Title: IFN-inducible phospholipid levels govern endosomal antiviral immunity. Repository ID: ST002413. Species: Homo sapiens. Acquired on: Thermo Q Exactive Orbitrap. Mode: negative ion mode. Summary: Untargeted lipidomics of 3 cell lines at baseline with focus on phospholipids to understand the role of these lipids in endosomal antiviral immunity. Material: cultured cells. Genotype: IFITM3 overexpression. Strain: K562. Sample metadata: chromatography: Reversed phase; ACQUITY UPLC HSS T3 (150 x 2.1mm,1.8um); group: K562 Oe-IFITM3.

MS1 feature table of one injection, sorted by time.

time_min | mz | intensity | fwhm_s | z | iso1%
1.89 | 190.986 | 4.0e3 | 11 | - | -
1.90 | 195.139 | 4.0e3 | 44 | - | -
1.91 | 314.898 | 3.8e3 | 22 | - | -
1.92 | 180.103 | 4.3e3 | 2 | - | -
1.92 | 371.824 | 4.1e3 | 4 | - | -
1.93 | 211.851 | 4.6e3 | 3 | - | -
1.93 | 266.152 | 3.8e3 | 4 | - | -
1.94 | 189.078 | 7.5e3 | 47 | - | -
1.94 | 312.836 | 5.2e3 | 38 | - | -
1.94 | 156.056 | 4.5e3 | 35 | - | -
1.94 | 212.130 | 4.2e3 | 23 | - | -
1.94 | 178.960 | 4.0e3 | 12 | - | -
1.94 | 256.201 | 3.7e3 | 10 | - | -
1.95 | 217.110 | 1.2e4 | 126 | - | -
1.95 | 163.062 | 8.5e3 | 95 | - | -
1.95 | 209.850 | 7.6e3 | 33 | - | -
1.95 | 1365.976 | 5.7e3 | 15 | - | -
1.95 | 222.089 | 5.4e3 | 14 | - | -
1.95 | 244.121 | 4.9e3 | 9 | - | -
1.95 | 214.852 | 4.8e3 | 30 | - | -
1.95 | 202.903 | 4.5e3 | 19 | - | -
1.95 | 363.900 | 5.7e3 | 99 | - | -
1.95 | 163.040 | 5.1e3 | 10 | - | -
1.95 | 229.182 | 4.4e3 | 38 | - | -
1.95 | 225.114 | 4.2e3 | 15 | - | -
1.96 | 243.197 | 5.0e3 | 21 | - | -
1.96 | 199.109 | 5.0e3 | 25 | - | -
1.96 | 197.082 | 4.7e3 | 21 | - | -
1.96 | 188.093 | 4.0e3 | 9 | - | -
1.96 | 221.119 | 4.0e3 | 3 | - | -
1.96 | 155.046 | 3.9e3 | 30 | - | -
1.97 | 153.103 | 3.2e4 | 7 | - | -
1.97 | 219.126 | 6.7e3 | 30 | - | -
1.97 | 176.960 | 4.2e3 | 30 | - | -
1.97 | 198.906 | 4.0e3 | 6 | - | -
1.98 | 385.966 | 4.0e3 | 5 | - | -
1.98 | 198.089 | 4.0e3 | 16 | - | -
1.98 | 356.848 | 3.9e3 | 21 | - | -
1.99 | 153.103 | 3.1e4 | 5 | - | -
1.99 | 203.024 | 2.2e4 | 215 | - | -
1.99 | 212.850 | 1.1e4 | 42 | - | -
1.99 | 212.104 | 1.0e4 | 58 | - | -
1.99 | 181.947 | 7.9e3 | 58 | - | -
1.99 | 252.897 | 4.4e3 | 61 | - | -
2.00 | 206.851 | 6.2e3 | 53 | - | -
2.00 | 263.152 | 6.1e3 | 12 | - | -
2.00 | 206.981 | 5.6e3 | 144 | - | -
2.00 | 269.177 | 4.8e3 | 53 | - | -
2.00 | 180.103 | 4.7e3 | 15 | - | -
2.01 | 336.880 | 9.3e3 | 37 | - | -
2.01 | 228.161 | 4.4e3 | 24 | - | -
2.01 | 226.120 | 3.9e3 | 7 | - | -
2.02 | 216.115 | 4.5e3 | 17 | - | -
2.02 | 167.107 | 3.9e3 | 52 | - | -
2.02 | 379.949 | 3.8e3 | 5 | - | -
2.02 | 249.137 | 5.3e3 | 97 | - | -
2.02 | 266.152 | 3.9e3 | 2 | - | -
2.02 | 205.160 | 3.9e3 | 18 | - | -
2.03 | 174.861 | 1.3e4 | 71 | - | -
2.03 | 320.999 | 8.9e3 | 2 | - | -
2.03 | 216.990 | 8.0e3 | 3 | - | -
2.03 | 252.136 | 4.1e3 | 7 | - | -
2.03 | 218.094 | 3.7e3 | 29 | - | -
2.04 | 243.126 | 6.2e3 | 47 | - | -
2.04 | 236.996 | 5.3e3 | 3 | - | -
2.04 | 175.029 | 4.2e3 | 12 | - | -
2.04 | 270.976 | 4.1e3 | 24 | - | -
2.05 | 228.169 | 3.7e3 | 11 | - | -
2.05 | 186.122 | 4.0e3 | 9 | - | -
2.05 | 340.860 | 3.7e3 | 14 | - | -
2.06 | 188.866 | 6.0e3 | 50 | - | -
2.06 | 165.078 | 4.9e3 | 10 | - | -
2.06 | 440.949 | 4.9e3 | 11 | - | -
2.08 | 255.074 | 5.0e3 | 44 | - | -
2.08 | 237.975 | 4.9e3 | 11 | - | -
2.08 | 251.115 | 4.5e3 | 8 | - | -
2.08 | 201.078 | 4.0e3 | 21 | - | -
2.08 | 240.944 | 3.8e3 | 13 | - | -
2.09 | 255.247 | 5.1e3 | 8 | - | -
2.10 | 176.859 | 1.0e4 | 58 | - | -
2.10 | 160.976 | 6.3e3 | 33 | - | -
2.10 | 180.856 | 4.9e3 | 89 | - | -
2.11 | 161.935 | 4.3e3 | 6 | - | -
2.11 | 175.088 | 3.9e3 | 16 | - | -
2.11 | 207.089 | 3.9e3 | 13 | - | -
2.12 | 238.120 | 5.6e3 | 66 | - | -
2.12 | 199.893 | 5.0e3 | 75 | - | -
2.12 | 198.905 | 4.7e3 | 12 | - | -
2.12 | 316.891 | 4.0e3 | 10 | - | -
2.13 | 292.916 | 4.8e3 | 19 | - | -
2.13 | 1281.001 | 4.2e3 | 5 | - | -
2.13 | 193.087 | 4.1e3 | 6 | - | -
2.14 | 221.105 | 5.7e3 | 41 | - | -
2.15 | 189.864 | 7.1e3 | 34 | - | -
2.15 | 152.035 | 4.6e3 | 15 | - | -
2.15 | 266.152 | 3.9e3 | 7 | - | -
2.16 | 296.887 | 5.3e3 | 39 | - | -
2.16 | 437.854 | 5.2e3 | 59 | - | -
2.16 | 241.073 | 4.7e3 | 23 | - | -
2.16 | 370.827 | 4.3e3 | 11 | - | -
